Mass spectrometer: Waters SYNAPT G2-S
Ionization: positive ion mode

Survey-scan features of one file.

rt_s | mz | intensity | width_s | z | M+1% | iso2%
1328 | 498.2392 | 5.0e2 | 29 | - | - | -
1328 | 473.3233 | 4.5e2 | 41 | - | - | -
1328 | 470.5793 | 4.3e2 | 29 | - | - | -
1328 | 824.7663 | 4.3e2 | 53 | - | - | -
1328 | 335.1684 | 4.2e2 | 37 | - | - | -
1328 | 234.1858 | 4.0e2 | 49 | - | - | -
1333 | 759.5623 | 8.6e2 | 17 | - | - | -
1333 | 343.0741 | 6.9e2 | 258 | - | - | -
1333 | 381.1089 | 6.6e2 | 54 | - | - | -
1333 | 734.5308 | 6.0e2 | 144 | - | - | -
1333 | 655.3791 | 5.8e2 | 103 | - | - | -
1333 | 441.3232 | 4.5e2 | 37 | - | - | -
1337 | 349.1859 | 9.4e2 | 66 | - | - | -
1337 | 603.5311 | 7.8e2 | 32 | - | - | -
1337 | 212.1643 | 4.9e2 | 91 | - | - | -
1337 | 285.1400 | 4.8e2 | 78 | - | - | -
1337 | 261.1956 | 3.7e2 | 37 | - | - | -
1341 | 843.6655 | 1.3e3 | 34 | - | - | -
1341 | 801.6289 | 9.5e2 | 103 | - | - | -
1341 | 752.2201 | 7.5e2 | 29 | - | - | -
1341 | 591.3831 | 6.9e2 | 140 | - | - | -
1341 | 705.4990 | 6.5e2 | 78 | - | - | -
1341 | 556.4413 | 5.5e2 | 17 | - | - | -
1341 | 503.3043 | 5.0e2 | 34 | - | - | -
1341 | 400.9852 | 4.8e2 | 29 | - | - | -
1341 | 732.5402 | 4.7e2 | 42 | - | - | -
1341 | 459.3089 | 4.5e2 | 20 | - | - | -
1341 | 209.0111 | 4.5e2 | 42 | - | - | -
1341 | 825.6240 | 4.3e2 | 29 | - | - | -
1341 | 329.1926 | 4.3e2 | 49 | - | - | -
1341 | 260.7599 | 4.1e2 | 29 | - | - | -
1345 | 780.1463 | 2.4e3 | 74 | - | - | -
1345 | 517.3462 | 7.0e2 | 37 | - | - | -
1345 | 811.6023 | 6.7e2 | 90 | - | - | -
1345 | 815.6164 | 6.2e2 | 53 | - | - | -
1345 | 429.2961 | 5.6e2 | 73 | - | - | -
1345 | 745.5561 | 5.4e2 | 37 | - | - | -
1345 | 225.1959 | 4.9e2 | 95 | - | - | -
1345 | 407.3365 | 4.3e2 | 90 | - | - | -
1345 | 226.1428 | 3.5e2 | 34 | - | - | -
1350 | 787.6111 | 9.8e2 | 49 | - | - | -
1350 | 614.1835 | 9.3e2 | 86 | - | - | -
1350 | 570.5970 | 6.4e2 | 36 | - | - | -
1350 | 479.2749 | 6.3e2 | 83 | - | - | -
1350 | 828.6445 | 6.1e2 | 29 | - | - | -
1350 | 116.8913 | 4.9e2 | 70 | - | - | -
1350 | 227.2008 | 4.7e2 | 46 | - | - | -
1350 | 236.2011 | 3.9e2 | 20 | - | - | -
1353 | 837.2402 | 9.9e2 | 49 | - | - | -
1353 | 752.2446 | 8.7e2 | 29 | - | - | -
1353 | 299.1607 | 6.2e2 | 135 | - | - | -
1353 | 760.5749 | 6.2e2 | 98 | - | - | -
1353 | 709.4475 | 5.9e2 | 108 | - | - | -
1353 | 611.3570 | 5.7e2 | 49 | - | - | -
1353 | 495.2644 | 5.3e2 | 119 | - | - | -
1353 | 101.0088 | 4.5e2 | 98 | - | - | -
1353 | 137.0463 | 3.8e2 | 58 | - | - | -
1353 | 402.4077 | 3.8e2 | 37 | - | - | -
1353 | 649.4265 | 3.4e2 | 32 | - | - | -
1357 | 845.6822 | 1.2e3 | 34 | - | - | -
1357 | 241.2357 | 9.4e2 | 95 | - | - | -
1357 | 813.6389 | 8.3e2 | 66 | - | - | -
1357 | 696.4379 | 6.1e2 | 34 | - | - | -
1357 | 635.4154 | 5.8e2 | 71 | - | - | -
1357 | 552.6332 | 5.3e2 | 20 | - | - | -
1357 | 261.1962 | 5.2e2 | 44 | - | - | -
1357 | 392.9051 | 4.6e2 | 29 | - | - | -
1357 | 129.1397 | 3.7e2 | 29 | - | - | -
1362 | 846.6921 | 1.2e3 | 103 | - | - | -
1362 | 389.1919 | 7.4e2 | 103 | - | - | -
1362 | 308.2170 | 6.6e2 | 156 | - | - | -
1362 | 343.2933 | 6.4e2 | 54 | - | - | -
1362 | 250.1907 | 5.8e2 | 144 | - | - | -
1362 | 367.1569 | 5.4e2 | 53 | - | - | -
1362 | 285.2891 | 5.1e2 | 29 | - | - | -
1362 | 836.5917 | 4.9e2 | 32 | - | - | -
1362 | 782.1611 | 4.3e2 | 29 | - | - | -
1365 | 746.5532 | 8.0e2 | 90 | - | - | -
1365 | 720.5174 | 6.7e2 | 156 | - | - | -
1365 | 788.5973 | 6.4e2 | 61 | - | - | -
1365 | 181.1339 | 5.8e2 | 95 | - | - | -
1365 | 813.5884 | 4.8e2 | 34 | - | - | -
1370 | 748.5480 | 6.2e2 | 102 | - | - | -
1370 | 750.5172 | 4.3e2 | 24 | - | - | -
1370 | 744.5431 | 4.3e2 | 46 | - | - | -
1370 | 809.5477 | 3.9e2 | 29 | - | - | -
1374 | 410.1903 | 6.4e2 | 66 | - | - | -
1374 | 711.2092 | 4.8e2 | 34 | - | - | -
1374 | 379.1926 | 4.5e2 | 29 | - | - | -
1374 | 327.0770 | 4.2e2 | 42 | - | - | -
1374 | 262.9806 | 3.9e2 | 37 | - | - | -
1379 | 841.6772 | 1.1e3 | 82 | - | - | -
1379 | 837.5949 | 9.0e2 | 66 | - | - | -
1379 | 786.6045 | 6.7e2 | 32 | - | - | -
1379 | 734.5321 | 6.1e2 | 24 | - | - | -
1379 | 603.5229 | 6.1e2 | 90 | - | - | -
1379 | 360.9569 | 5.8e2 | 62 | - | - | -
1379 | 814.6145 | 5.6e2 | 74 | - | - | -
1379 | 831.6352 | 5.0e2 | 37 | - | - | -
1379 | 437.2354 | 4.7e2 | 32 | - | - | -
1379 | 849.4459 | 4.6e2 | 34 | - | - | -
1379 | 359.2420 | 4.6e2 | 29 | - | - | -
1379 | 430.2418 | 4.1e2 | 61 | - | - | -
1379 | 270.3147 | 3.8e2 | 62 | - | - | -
1382 | 368.4243 | 2.1e3 | 492 | - | - | -
1382 | 818.6655 | 1.2e3 | 46 | - | - | -
1382 | 835.6022 | 7.1e2 | 152 | - | - | -
1382 | 371.3270 | 5.6e2 | 95 | - | - | -
1382 | 832.6686 | 5.0e2 | 61 | - | - | -
1382 | 718.5255 | 4.8e2 | 41 | - | - | -
1382 | 733.5284 | 4.1e2 | 34 | - | - | -
1382 | 704.5171 | 4.0e2 | 41 | - | - | -
1386 | 351.1009 | 8.3e2 | 42 | - | - | -
1386 | 839.6309 | 7.3e2 | 42 | - | - | -
1386 | 605.3954 | 7.2e2 | 169 | - | - | -
1386 | 331.1512 | 6.5e2 | 136 | - | - | -
1386 | 705.4900 | 5.5e2 | 37 | - | - | -
1386 | 799.6159 | 5.2e2 | 66 | - | - | -
1386 | 564.3563 | 5.2e2 | 49 | - | - | -
1386 | 234.1857 | 4.6e2 | 41 | - | - | -
1391 | 839.6177 | 9.2e2 | 78 | - | - | -
1391 | 537.4846 | 5.9e2 | 70 | - | - | -
1391 | 193.1703 | 5.1e2 | 98 | - | - | -
1391 | 266.1958 | 4.9e2 | 95 | - | - | -
1391 | 365.2771 | 4.7e2 | 82 | - | - | -
1391 | 332.2118 | 4.2e2 | 49 | - | - | -
1394 | 489.3139 | 8.1e2 | 49 | - | - | -
1394 | 457.2737 | 8.0e2 | 102 | - | - | -
1394 | 827.6598 | 6.7e2 | 29 | - | - | -
1394 | 101.9503 | 4.9e2 | 115 | - | - | -
1394 | 503.3012 | 4.4e2 | 32 | - | - | -
1394 | 811.6167 | 4.1e2 | 54 | - | - | -
1394 | 376.2183 | 3.8e2 | 32 | - | - | -
1399 | 759.5692 | 8.9e2 | 61 | - | - | -
1399 | 665.4190 | 6.9e2 | 61 | - | - | -
1399 | 432.2794 | 5.4e2 | 61 | - | - | -
1399 | 822.7516 | 5.3e2 | 41 | - | - | -
1399 | 723.4620 | 4.6e2 | 62 | - | - | -
1399 | 709.1265 | 4.1e2 | 29 | - | - | -
1403 | 788.6075 | 9.7e2 | 103 | 1 | 60 | -
1403 | 774.5873 | 8.0e2 | 50 | - | - | -
1403 | 761.3933 | 7.5e2 | 108 | - | - | -
1403 | 753.2345 | 7.0e2 | 95 | - | - | -
1403 | 311.2041 | 6.3e2 | 53 | - | - | -
1403 | 479.2725 | 5.4e2 | 44 | - | - | -
1403 | 577.5149 | 5.3e2 | 61 | - | - | -
1403 | 325.3291 | 4.7e2 | 54 | - | - | -
1403 | 354.2835 | 4.4e2 | 37 | - | - | -
1407 | 782.1455 | 1.4e3 | 70 | - | - | -
1407 | 761.5688 | 8.3e2 | 65 | 1 | 64 | -
1407 | 635.4131 | 7.9e2 | 58 | - | - | -
1407 | 685.4366 | 6.7e2 | 107 | - | - | -
1407 | 431.0854 | 5.8e2 | 46 | - | - | -
1407 | 737.4777 | 5.7e2 | 34 | - | - | -
1407 | 731.5337 | 5.6e2 | 25 | - | - | -
1411 | 813.6089 | 1.2e3 | 90 | - | - | -
1411 | 308.1889 | 7.4e2 | 20 | - | - | -
1411 | 410.2842 | 7.4e2 | 70 | - | - | -
1411 | 846.6779 | 5.9e2 | 37 | - | - | -
1411 | 786.6118 | 4.7e2 | 24 | - | - | -
1411 | 747.5327 | 4.4e2 | 42 | - | - | -
1411 | 119.0884 | 4.2e2 | 100 | - | - | -
1414 | 831.6892 | 1.4e3 | 29 | - | - | -
1414 | 842.6675 | 1.2e3 | 149 | - | - | -
1414 | 227.2006 | 6.5e2 | 44 | - | - | -
1414 | 789.5903 | 5.0e2 | 37 | - | - | -
1414 | 677.4612 | 4.9e2 | 42 | - | - | -
1414 | 356.6839 | 4.3e2 | 71 | - | - | -
1419 | 702.4184 | 1.1e3 | 78 | - | - | -
1419 | 335.1244 | 7.0e2 | 198 | - | - | -
1419 | 621.3866 | 7.0e2 | 34 | - | - | -
1419 | 833.6801 | 6.7e2 | 86 | - | - | -
1419 | 322.2090 | 6.7e2 | 29 | - | - | -
1419 | 357.2392 | 6.5e2 | 110 | - | - | -
1419 | 830.6269 | 5.5e2 | 32 | - | - | -
1419 | 116.8915 | 5.1e2 | 78 | - | - | -
1419 | 129.1027 | 4.9e2 | 66 | - | - | -
1419 | 287.1248 | 4.4e2 | 74 | - | - | -
1419 | 498.2383 | 4.3e2 | 82 | - | - | -
1419 | 832.6453 | 4.1e2 | 83 | - | - | -
1419 | 441.2960 | 4.1e2 | 34 | - | - | -
1419 | 324.2030 | 3.9e2 | 32 | - | - | -
1423 | 399.2522 | 9.8e2 | 41 | - | - | -
1423 | 839.6327 | 7.9e2 | 17 | - | - | -
1423 | 561.3768 | 6.7e2 | 83 | - | - | -
1423 | 790.6345 | 6.2e2 | 103 | - | - | -
1423 | 785.5968 | 5.8e2 | 62 | - | - | -
1423 | 796.7337 | 5.2e2 | 46 | - | - | -
1423 | 120.9827 | 4.9e2 | 32 | - | - | -
1428 | 817.6512 | 1.3e3 | 32 | - | - | -
1428 | 817.6778 | 1.2e3 | 24 | - | - | -
1428 | 818.6751 | 1.1e3 | 86 | - | - | -
1428 | 745.5437 | 8.3e2 | 181 | - | - | -
1428 | 673.3373 | 8.0e2 | 233 | - | - | -
1428 | 799.6139 | 7.0e2 | 24 | - | - | -
1428 | 328.2097 | 6.1e2 | 41 | - | - | -
1428 | 349.3326 | 5.9e2 | 29 | - | - | -
1428 | 759.5826 | 5.3e2 | 49 | - | - | -
1428 | 575.4973 | 5.1e2 | 58 | - | - | -
1428 | 438.3148 | 4.4e2 | 17 | - | - | -
